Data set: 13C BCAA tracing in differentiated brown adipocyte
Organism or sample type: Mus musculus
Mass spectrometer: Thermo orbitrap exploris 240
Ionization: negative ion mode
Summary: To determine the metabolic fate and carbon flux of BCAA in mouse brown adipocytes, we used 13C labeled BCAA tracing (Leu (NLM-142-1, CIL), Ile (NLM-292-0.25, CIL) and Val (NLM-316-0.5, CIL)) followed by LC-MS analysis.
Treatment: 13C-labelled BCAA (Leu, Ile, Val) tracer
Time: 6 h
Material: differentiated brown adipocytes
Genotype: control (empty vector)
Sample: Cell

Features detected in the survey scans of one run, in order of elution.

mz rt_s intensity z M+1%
232.9248 38 6.1e5 - -
207.1391 38 5.9e5 - -
235.0647 38 5.8e5 - -
225.0252 38 4.4e5 - -
266.1195 38 4.1e5 - -
251.0598 38 3.8e5 - -
197.1550 38 2.6e5 - -
75.0087 38 1.6e5 - -
185.0820 38 1.5e5 - -
180.0303 38 1.4e5 - -
196.9944 38 9.7e4 - -
136.1075 38 9.5e4 - -
212.0750 38 9.5e4 - -
201.0071 38 8.3e4 - -
203.0743 39 1.1e6 - -
172.9579 39 8.6e5 - -
203.0864 39 7.7e5 - -
203.0874 39 6.0e5 - -
299.0266 39 5.9e5 - -
254.9612 39 5.4e5 - -
314.9281 39 4.8e5 - -
285.0441 39 4.7e5 - -
114.9948 39 4.5e5 - -
301.1663 39 2.4e5 - -
281.1248 39 2.0e5 - -
297.1348 39 1.7e5 - -
292.9460 39 1.7e5 - -
131.9444 39 1.4e5 - -
374.8941 39 1.3e5 - -
305.0234 39 1.3e5 - -
232.9792 39 1.2e5 - -
414.8868 39 8.0e4 - -
401.8988 39 7.7e4 - -
225.9945 39 7.3e4 - -
193.0541 40 1.1e6 - -
82.9541 40 7.6e5 - -
113.9914 40 6.3e5 - -
111.0201 40 3.2e5 - -
84.9512 40 2.5e5 - -
275.1865 40 2.5e5 - -
121.9720 40 1.6e5 - -
396.9307 40 1.6e5 - -
166.0146 40 1.5e5 - -
417.8727 40 9.2e4 - -
246.0079 41 8.6e5 - -
169.0870 41 7.4e5 - -
135.9452 41 6.3e5 - -
137.9406 41 2.4e5 - -
241.0872 41 1.6e5 - -
204.9538 41 1.4e5 - -
138.9707 41 1.3e5 - -
225.0077 42 8.6e5 - -
350.2082 42 8.5e5 - -
154.0636 42 6.6e5 - -
149.0096 42 5.9e5 - -
272.0928 42 4.8e5 - -
485.3119 42 2.5e5 - -
188.9863 42 2.4e5 - -
155.0615 42 2.1e5 - -
171.0663 42 1.2e5 - -
116.9209 42 8.3e4 - -
112.0517 42 8.2e4 - -
222.9530 42 7.7e4 - -
144.0456 42 6.9e5 - -
193.0870 42 3.2e5 - -
98.0247 42 3.2e5 - -
177.0405 43 9.7e5 - -
461.3122 43 9.2e5 - -
197.1549 43 8.5e5 - -
207.0121 43 8.2e5 - -
203.0854 43 7.7e5 - -
269.1394 43 6.6e5 - -
365.2671 43 6.1e5 - -
257.1398 43 4.8e5 - -
183.1390 43 4.5e5 - -
155.0714 43 4.3e5 - -
295.1590 43 3.8e5 - -
79.9573 43 3.1e5 - -
235.1817 43 2.6e5 - -
201.0709 43 2.6e5 - -
157.0870 43 2.1e5 - -
179.0714 43 2.0e5 - -
183.1027 43 1.9e5 - -
153.0921 43 1.9e5 - -
201.1133 43 1.8e5 - -
202.0541 43 1.6e5 - -
236.1055 44 9.2e5 - -
221.1546 44 6.4e5 - -
119.9470 44 6.3e5 - -
331.1499 44 5.2e5 - -
238.9593 44 5.1e5 - -
268.0981 44 3.2e5 - -
344.2188 44 2.8e5 - -
116.9725 44 2.3e5 - -
203.0228 44 1.9e5 - -
127.0013 44 1.0e5 - -
161.0455 44 9.4e4 - -
231.9436 45 9.7e5 - -
316.9213 45 6.5e5 - -
143.9915 45 6.0e5 - -
225.9267 45 5.7e5 - -
243.8994 45 3.9e5 - -
401.8985 45 3.3e5 - -
223.0202 45 3.1e5 - -
217.0540 45 2.8e5 - -
235.9737 45 2.0e5 - -
245.8948 45 1.5e5 - -
217.8781 45 1.5e5 - -
204.9245 45 1.4e5 - -
143.0715 45 1.1e5 - -
374.8794 45 1.0e5 - -
231.0429 45 9.8e4 - -
118.9696 45 9.4e4 - -
158.9773 46 9.8e5 1 7
244.8973 46 4.1e5 - -
332.8954 46 2.8e5 - -
284.9705 46 2.7e5 - -
242.1010 46 2.6e5 - -
203.9625 46 2.0e5 - -
417.8725 46 1.9e5 - -
169.0174 46 1.7e5 - -
245.0432 46 1.1e5 - -
215.0821 46 9.6e4 - -
206.9613 47 8.7e5 1 10
253.1115 47 7.7e5 1 13
179.0381 47 3.7e5 - -
287.9450 47 2.2e5 - -
182.9969 47 2.1e5 - -
255.1005 47 2.1e5 - -
289.9420 47 1.4e5 - -
289.9591 47 1.3e5 - -
248.0801 47 9.3e4 - -
260.9259 47 8.0e4 - -
248.0178 47 7.5e4 - -
193.0345 48 6.5e5 - -
156.9635 48 2.3e5 - -
292.0151 48 1.9e5 - -
252.1164 48 1.7e5 - -
225.1111 48 1.6e5 - -
315.1887 48 1.6e5 - -
294.0123 48 1.1e5 - -
277.1480 48 7.4e4 - -
126.9360 48 2.3e5 - -
119.0170 48 2.0e5 - -
299.0823 48 1.9e5 - -
121.0886 48 9.8e4 - -
94.9251 48 8.7e4 - -
277.0877 48 7.3e4 - -
262.9231 48 7.3e4 - -
233.0530 49 3.3e5 - -
337.0238 49 1.3e5 - -
563.3899 49 7.9e4 - -
154.9807 49 7.2e4 - -
302.0567 49 7.2e4 - -
130.0592 50 1.0e6 - -
149.0245 50 8.0e4 - -
184.0286 50 7.1e4 - -
192.9456 51 1.1e6 - -
113.9914 51 4.0e5 - -
211.0588 51 2.7e5 - -
375.1438 51 1.5e5 - -
305.0312 51 1.4e5 - -
219.0502 51 1.3e5 - -
263.1290 51 7.8e4 - -
111.0201 51 7.4e4 - -
301.1732 51 7.4e4 - -
267.2331 51 7.1e4 - -
253.2174 52 9.9e5 - -
193.0345 52 8.7e5 - -
351.2205 52 8.0e5 - -
195.0317 52 3.4e5 - -
413.2978 52 1.8e5 - -
214.0333 52 1.7e5 - -
209.0086 52 1.5e5 - -
317.2507 52 8.6e4 - -
349.2048 52 7.7e4 - -
188.0455 52 7.3e4 - -
202.0724 53 9.6e5 - -
135.0710 53 8.6e5 - -
202.0706 53 5.5e5 - -
216.0755 53 1.5e5 - -
278.0122 53 1.5e5 - -
201.9064 53 1.4e5 - -
239.2017 53 1.2e5 - -
351.0991 53 1.2e5 - -
239.0958 53 1.2e5 - -
361.0320 53 1.2e5 - -
175.0612 53 1.0e5 - -
467.1802 53 9.7e4 - -
130.0139 53 9.6e4 - -
311.1689 53 8.6e4 - -
394.0921 53 8.4e4 - -
207.0873 53 7.9e4 - -
303.0950 53 7.7e4 - -
115.0037 54 9.5e5 1 11
309.1151 54 5.5e5 - -
287.1210 54 5.1e5 - -
241.2174 54 4.9e5 - -
236.0275 54 3.4e5 - -
135.0678 54 3.0e5 - -
